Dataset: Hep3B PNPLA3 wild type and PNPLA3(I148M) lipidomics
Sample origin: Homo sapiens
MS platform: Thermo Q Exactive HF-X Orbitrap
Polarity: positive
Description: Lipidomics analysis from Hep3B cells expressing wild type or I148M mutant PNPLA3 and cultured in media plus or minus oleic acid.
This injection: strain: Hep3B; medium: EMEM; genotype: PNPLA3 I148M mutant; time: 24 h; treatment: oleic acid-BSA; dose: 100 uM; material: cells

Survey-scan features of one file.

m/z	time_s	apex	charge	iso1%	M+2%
327.2011	49	5.3e5	1	12	-
226.9513	52	2.3e6	-	-	-
349.1830	52	1.3e6	1	14	-
393.2091	52	9.1e5	1	17	-
241.2034	52	6.4e5	2	33	-
239.1488	53	2.9e6	1	9	-
305.1568	53	2.8e6	1	14	-
344.2276	53	1.8e6	1	14	-
300.2015	53	1.7e6	1	12	-
388.2538	53	1.6e6	1	14	-
256.1753	53	1.6e6	1	10	-
432.2800	53	1.3e6	1	18	-
245.0994	53	1.2e6	-	-	-
283.1749	53	1.1e6	1	12	-
476.3063	53	1.0e6	1	21	-
277.1046	53	7.6e5	-	-	-
520.3326	53	6.7e5	1	26	-
289.1254	53	5.8e5	-	-	-
298.1859	53	5.2e5	-	-	-
257.1970	54	2.8e6	1	11	-
414.3365	54	1.4e6	1	27	-
275.1463	54	1.3e6	1	13	-
231.1202	54	9.5e5	1	9	-
212.1491	54	6.7e5	-	-	-
245.1359	54	6.0e5	-	-	-
259.1151	54	5.3e5	-	-	-
213.1096	55	9.4e5	-	-	-
259.1515	55	5.8e5	-	-	-
215.1254	56	4.7e6	1	9	-
271.1514	56	1.0e6	1	10	-
398.3415	58	5.8e6	1	30	4
251.1852	58	2.7e6	1	14	-
257.1358	58	2.4e6	1	13	-
331.2087	58	2.4e6	1	18	-
233.0784	58	1.6e6	1	14	-
284.1181	58	6.1e5	1	23	-
225.1386	59	2.7e6	1	21	-
315.1776	59	2.2e6	1	15	10
277.1281	59	1.8e6	1	12	-
229.1409	59	1.7e6	1	11	-
